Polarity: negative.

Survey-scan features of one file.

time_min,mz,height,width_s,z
17.66,910.744,3.0e1,5,-
17.66,1138.897,2.9e1,4,-
17.66,890.696,2.0e1,6,-
17.66,1204.820,1.5e1,3,-
17.67,1013.819,5.7e1,15,-
17.67,781.619,4.7e1,9,-
17.67,993.781,4.4e1,5,-
17.67,134.897,4.1e1,5,-
17.67,585.434,4.0e1,3,-
17.67,1241.876,4.0e1,6,-
17.67,1115.839,4.7e1,4,-
17.67,1077.816,4.2e1,4,-
17.67,1116.886,3.5e1,5,-
17.67,964.789,3.3e1,5,-
17.67,785.430,2.9e1,4,-
17.67,1100.840,2.8e1,4,-
17.67,926.241,1.9e1,5,-
17.67,1085.767,1.8e1,3,-
17.68,200.863,5.4e1,5,-
17.68,845.626,5.0e1,3,-
17.68,787.586,4.6e1,3,-
17.68,1205.834,3.0e1,4,-
17.68,1023.784,2.5e1,4,-
17.68,1281.934,2.3e1,8,-
17.68,818.605,2.2e1,5,-
17.68,767.644,1.9e1,4,-
17.69,1118.875,6.5e1,13,-
17.69,1131.867,5.7e1,3,-
17.69,1151.882,4.8e1,8,-
17.69,1209.896,4.4e1,6,-
17.69,986.822,4.2e1,7,-
17.69,1239.901,4.1e1,5,-
17.69,1002.822,2.4e1,7,-
17.70,1177.858,4.8e1,4,-
17.70,1035.763,3.7e1,6,-
17.70,759.622,3.6e1,4,-
17.70,199.854,3.5e1,3,-
17.70,1176.881,3.4e1,6,-
17.70,481.354,3.3e1,5,-
17.70,1153.831,3.0e1,4,-
17.70,1234.839,2.9e1,3,-
17.70,1165.870,2.6e1,6,-
17.70,944.690,1.9e1,5,-
17.71,1093.858,5.8e1,11,-
17.71,1012.820,5.4e1,9,-
17.71,1225.913,4.6e1,7,-
17.71,1158.859,3.3e1,6,-
17.71,1111.792,3.1e1,4,-
17.71,1183.831,2.5e1,2,-
17.71,628.462,2.1e1,6,-
17.72,1137.856,6.0e1,6,-
17.72,787.576,4.2e1,6,-
17.72,1296.929,3.7e1,5,-
17.72,1175.903,3.1e1,4,-
17.72,125.909,2.5e1,3,-
17.72,1173.860,1.8e1,4,-
17.72,1197.931,5.5e1,8,-
17.72,953.774,5.0e1,4,-
17.72,647.420,4.9e1,5,-
17.72,815.514,4.4e1,4,-
17.72,467.348,4.2e1,7,-
17.72,1146.867,3.9e1,8,-
17.72,705.491,3.3e1,8,-
17.72,1085.829,3.1e1,6,-
17.72,1224.878,2.5e1,7,-
17.72,1178.870,2.3e1,6,-
17.73,1143.840,5.5e1,5,-
17.73,1036.760,2.0e1,5,-
17.73,1020.790,1.8e1,3,-
17.74,1103.865,6.2e1,5,-
17.74,629.466,6.1e1,3,1
17.74,1130.883,4.6e1,4,-
17.74,1034.805,4.0e1,5,-
17.74,1234.884,2.4e1,5,-
17.75,889.677,6.5e1,6,-
17.75,1131.859,6.2e1,4,-
17.75,985.803,6.0e1,12,1
17.75,1195.892,5.8e1,4,-
17.75,817.558,5.0e1,4,-
17.75,919.679,4.9e1,6,-
17.75,900.679,4.5e1,4,-
17.75,1169.841,2.6e1,5,-
17.75,1440.016,2.2e1,6,-
17.76,707.476,6.6e1,5,-
17.76,860.619,4.6e1,5,-
17.76,814.422,3.8e1,5,-
17.76,861.641,3.6e1,5,-
17.76,782.447,2.9e1,3,-
17.76,1087.820,2.7e1,4,-
17.76,713.184,1.7e1,3,-
17.77,1128.867,5.3e1,6,-
17.77,831.604,4.6e1,4,-
17.77,1205.821,3.6e1,5,-
17.77,992.769,2.1e1,3,-
17.78,655.500,6.4e1,5,-
17.78,1138.857,5.2e1,6,-
17.78,1144.868,4.3e1,9,-
17.78,1227.894,3.6e1,4,-
17.78,1100.834,3.0e1,4,-
17.78,1025.779,2.2e1,3,-
17.78,1247.821,1.3e1,4,-
17.79,1047.811,3.5e1,4,1
17.79,395.266,2.4e1,5,-
17.84,103.924,6.6e1,5,-
17.84,260.873,5.8e1,3,-
17.86,435.735,4.6e1,3,-
17.86,511.708,4.2e1,5,-
17.86,363.799,3.9e1,4,-
17.89,410.771,4.1e1,4,-
17.89,486.694,3.2e1,3,-
17.89,157.868,6.5e1,2,-
17.89,245.809,3.4e1,4,-
17.89,135.906,3.2e1,6,-
17.89,619.646,2.6e1,5,-
17.89,104.931,2.5e1,4,-
17.89,333.799,2.3e1,4,-
17.90,207.842,5.8e1,3,-
17.90,123.907,3.6e1,4,-
17.90,189.865,3.1e1,2,-
17.90,433.723,2.4e1,5,-
17.91,677.617,3.6e1,3,-
17.91,418.801,2.6e1,10,-
17.91,752.574,2.4e1,4,-
17.91,823.549,1.9e1,4,-
17.91,255.847,1.9e1,5,-
17.92,646.625,4.5e1,7,-
17.92,689.617,4.5e1,6,-
17.92,182.900,4.2e1,5,-
17.92,129.885,3.6e1,13,-
17.92,219.879,3.3e1,14,-
17.92,137.013,3.1e1,3,-
17.92,416.760,3.0e1,4,-
17.92,895.489,2.0e1,4,-
17.93,683.648,6.2e1,8,-
17.93,642.647,5.9e1,9,-
17.93,533.711,5.3e1,9,-
17.93,186.883,3.1e1,8,-
17.93,772.567,3.0e1,10,-
17.93,101.943,2.8e1,4,-
17.93,870.527,2.6e1,5,-
17.93,901.520,1.8e1,3,-
17.94,290.807,5.2e1,4,-
17.94,539.726,4.1e1,4,-
17.94,786.574,3.9e1,5,-
17.94,465.797,3.6e1,4,-
17.94,535.730,3.6e1,3,-
17.94,451.730,2.9e1,6,-
17.94,171.877,2.9e1,8,-
17.94,188.939,2.4e1,8,-
17.94,342.823,2.2e1,4,-
17.94,347.797,4.4e1,7,-
17.94,467.783,3.8e1,3,-
17.94,562.694,3.4e1,3,-
17.94,162.938,3.2e1,7,-
17.94,260.869,3.2e1,8,-
17.94,708.605,2.7e1,5,-
17.94,715.623,2.6e1,3,-
17.94,612.730,2.3e1,4,-
17.94,354.778,2.1e1,6,-
17.95,658.649,6.6e1,10,-
17.95,347.803,3.8e1,5,-
17.95,672.646,3.6e1,5,-
17.95,798.575,2.9e1,5,-
17.95,622.647,1.7e1,4,-
17.96,568.723,5.6e1,8,-
17.96,261.877,3.4e1,3,-
17.96,706.631,3.1e1,4,-
17.96,117.940,2.6e1,6,-
17.96,526.708,2.6e1,5,-
17.96,574.719,2.4e1,5,-
17.96,322.846,2.3e1,3,-
17.96,606.665,1.5e1,4,-
17.97,611.715,6.1e1,5,-
17.97,103.924,4.6e1,12,-
17.97,730.605,4.4e1,4,-
17.97,494.734,3.2e1,6,-
17.97,377.808,3.0e1,5,-
17.97,651.650,2.0e1,4,-
17.97,289.801,2.0e1,7,-
17.98,319.807,4.1e1,9,-
17.98,701.624,3.9e1,3,-
17.98,376.806,3.5e1,8,-
17.98,332.808,3.3e1,11,-
17.98,481.730,3.3e1,12,-
17.98,817.571,3.0e1,5,-
17.98,350.854,2.7e1,4,-
17.98,515.695,2.4e1,4,-
17.98,543.716,1.7e1,4,-
17.98,552.729,1.5e1,5,-
17.99,638.648,5.3e1,7,-
17.99,786.593,3.4e1,6,-
17.99,639.659,3.1e1,5,-
17.99,720.625,2.7e1,7,-
17.99,629.629,2.1e1,6,-
17.99,888.517,2.1e1,5,-
18.00,687.642,6.4e1,8,-
18.00,703.635,4.6e1,6,-
18.00,718.645,4.1e1,5,-
18.00,215.871,2.5e1,9,-
18.00,618.692,1.7e1,4,-
18.00,145.880,1.5e1,6,-
18.00,1094.393,1.1e1,2,-
18.00,554.725,5.3e1,5,-
18.00,669.655,4.4e1,7,-
18.00,455.781,3.4e1,4,-
18.00,101.946,3.0e1,5,-
18.00,259.881,2.6e1,5,-
18.00,827.518,2.3e1,4,-
18.00,876.500,2.1e1,6,-
18.00,206.978,1.8e1,4,-
18.01,685.645,3.4e1,8,-
18.01,481.739,2.7e1,5,-
18.01,560.710,2.7e1,4,-
18.01,250.843,1.5e1,5,-
18.02,537.716,5.8e1,4,-
18.02,642.658,5.5e1,6,-
18.02,435.729,5.3e1,7,-
18.02,290.808,4.4e1,4,-
18.02,701.636,2.4e1,4,-
18.02,876.516,1.8e1,6,-
18.02,811.552,1.5e1,4,-
18.03,703.647,3.9e1,4,-
18.03,454.790,2.7e1,4,-
18.03,331.805,2.4e1,6,-
18.03,728.573,2.2e1,5,-
18.03,380.794,2.1e1,6,-
18.03,278.855,1.6e1,6,-
18.03,504.711,1.3e1,4,-
18.03,334.876,1.3e1,5,-
18.03,292.869,1.2e1,4,-
18.04,572.712,3.5e1,5,-
18.04,640.668,3.2e1,5,-
18.04,190.881,3.0e1,8,-
18.04,455.791,2.8e1,7,-
18.04,100.956,2.4e1,5,-
18.04,230.874,1.7e1,5,-
18.05,673.629,4.2e1,4,-
18.05,144.947,1.7e1,7,-
18.05,615.719,5.5e1,5,-
18.05,638.658,4.2e1,5,-
18.05,599.711,3.9e1,5,-
18.05,586.705,2.7e1,4,-
18.05,395.783,2.2e1,7,-
18.05,661.615,1.2e1,6,-
18.07,658.659,3.9e1,7,-
18.07,788.583,3.4e1,4,-
18.07,641.654,1.9e1,5,-
18.07,150.920,1.8e1,2,-
18.07,578.653,7.8e0,6,-
18.08,459.751,2.2e1,5,-
18.08,391.789,2.2e1,6,-
18.09,435.729,3.3e1,6,-
18.09,566.722,2.9e1,3,-
18.09,451.796,2.5e1,4,-
18.09,146.885,1.5e1,5,-
18.10,615.706,4.5e1,5,-
18.10,103.923,2.7e1,19,-
18.10,136.915,2.0e1,5,-
18.10,603.681,1.7e1,7,-
18.10,597.640,1.0e1,4,-
18.10,105.935,9.1e0,4,-
18.11,533.722,2.1e1,4,-
18.11,653.654,1.4e1,5,-
18.11,178.979,1.0e1,5,-
18.11,183.021,1.8e1,7,-
18.11,377.802,1.8e1,3,-
18.11,732.654,1.4e1,5,-
18.11,634.662,1.0e1,4,-
18.12,537.737,2.6e1,4,-
18.12,800.580,1.4e1,4,-
18.12,694.608,1.1e1,4,-
18.13,290.801,2.4e1,5,-
18.13,586.713,1.5e1,6,-
18.13,675.623,1.4e1,4,-
18.13,574.705,1.4e1,8,-
18.13,297.839,8.1e0,6,-
18.13,426.775,7.1e0,7,-
18.14,459.740,1.8e1,5,-
18.14,753.581,1.5e1,3,-
18.14,790.568,1.2e1,3,-
18.15,605.668,2.1e1,6,-
18.16,539.722,1.7e1,8,-
18.16,118.946,1.6e1,5,-
18.16,117.938,1.6e1,3,-
18.16,100.956,1.2e1,5,-
18.16,379.796,2.8e1,7,-
18.16,162.982,1.1e1,3,-
18.17,541.718,3.4e1,5,-
18.18,129.938,8.1e0,3,-
18.18,743.585,6.1e0,5,-
18.19,525.720,3.9e1,4,-
18.19,332.814,1.5e1,3,-
18.19,655.657,1.1e1,5,-
18.19,136.912,1.0e1,5,-
18.19,540.684,7.3e0,4,-
18.19,245.796,5.1e0,3,-
18.20,521.722,1.4e1,4,-
18.20,215.865,1.3e1,5,-
18.20,105.939,1.2e1,8,-
18.20,470.787,8.0e0,4,-
18.21,467.769,1.1e1,4,-
18.22,145.937,3.2e1,8,-
18.22,687.678,1.8e1,4,-
18.22,178.977,1.0e1,7,-
18.22,152.901,3.5e1,12,-
18.22,568.734,1.3e1,4,-
18.23,147.888,7.1e0,5,-
18.23,464.736,7.1e0,5,-
18.23,394.762,6.1e0,5,-
18.24,116.929,1.8e1,7,-
18.24,129.884,1.6e1,4,-
18.24,180.911,1.3e1,4,-
18.24,412.774,7.1e0,3,-
18.25,162.894,1.7e1,4,-
18.25,639.639,6.1e0,4,-
18.25,144.950,6.1e0,4,-
18.26,583.704,8.1e0,5,-
18.27,480.735,1.4e1,5,-
18.27,186.888,1.0e1,3,-
18.27,528.690,9.1e0,5,-
18.27,162.938,8.1e0,6,-
18.27,346.788,7.1e0,6,-
18.27,558.711,6.1e0,5,-
18.27,422.808,1.2e1,6,-
18.27,587.651,6.1e0,5,-
18.28,150.918,1.2e1,6,-
18.30,129.888,1.6e1,4,-
18.30,308.863,1.1e1,4,-
18.30,274.862,1.0e1,4,-
18.30,118.996,9.1e0,13,-
18.31,263.874,5.6e1,6,-
18.31,134.990,1.3e1,9,-
18.32,178.986,1.2e1,6,-
18.32,130.897,9.5e0,6,-
18.32,380.800,9.1e0,2,-
18.32,703.629,7.1e0,7,-
18.32,103.949,6.6e0,3,-
18.32,134.996,1.2e1,5,-
18.32,172.880,9.5e0,5,-
18.33,160.895,1.3e1,8,-
18.33,294.835,1.1e1,5,-
18.33,295.829,7.1e0,4,-
18.34,525.723,1.6e1,5,-
18.35,190.931,5.6e1,11,-
18.35,380.810,5.4e0,4,-
18.36,137.012,5.2e1,32,-
18.36,307.861,4.9e1,6,-
18.37,156.897,9.1e0,4,-
18.37,788.624,7.1e0,4,-
18.38,424.791,2.0e1,5,-
18.38,129.933,6.1e0,7,-
18.38,116.931,1.8e1,5,-
18.38,129.881,1.1e1,6,-
18.38,162.939,6.1e0,3,-
18.39,260.869,7.8e0,6,-
18.39,270.875,5.1e0,4,-
18.40,217.866,3.9e1,3,-
18.40,259.874,5.1e0,4,-
18.40,303.811,4.9e0,4,-
18.41,453.789,1.8e1,3,-
18.41,369.751,7.1e0,4,-
18.41,161.897,6.1e0,3,-
18.41,144.956,6.1e0,9,-
18.42,334.794,1.8e1,7,-
18.42,159.898,1.4e1,6,-
18.42,117.941,1.2e1,3,-
18.42,101.948,1.0e1,4,-
18.43,336.869,1.6e1,7,-
18.43,162.986,1.3e1,8,-
18.43,554.707,5.4e0,4,-
18.43,263.870,3.7e1,3,-
18.43,152.903,2.3e1,23,-
18.43,146.888,1.1e1,4,-
18.43,379.796,9.1e0,5,-
18.45,262.859,2.7e1,4,-
18.45,100.937,9.1e0,2,-
18.49,352.860,2.3e1,9,-
18.49,164.903,1.1e1,5,-
18.49,340.846,7.4e0,5,-
18.49,130.893,6.1e0,3,-
18.49,363.809,5.2e0,3,-
18.49,137.010,5.0e1,4,-
18.49,568.740,9.1e0,2,-
18.50,152.899,1.6e1,3,-
18.50,114.950,5.1e0,4,-
18.51,217.866,3.9e1,6,-
18.52,307.860,3.0e1,9,-
18.52,469.796,1.4e1,3,-
18.52,570.732,1.1e1,8,-
18.52,671.615,5.1e0,4,-
18.53,206.977,1.7e1,4,-
18.54,334.792,1.4e1,4,-
18.56,118.995,8.1e0,6,-
18.56,245.813,5.1e0,7,-
18.57,162.900,1.8e1,8,-
18.57,103.923,1.7e1,15,-
18.57,100.941,6.8e0,3,-
18.58,160.897,1.6e1,7,-
18.59,129.888,7.1e0,5,-
18.59,144.952,5.1e0,5,-
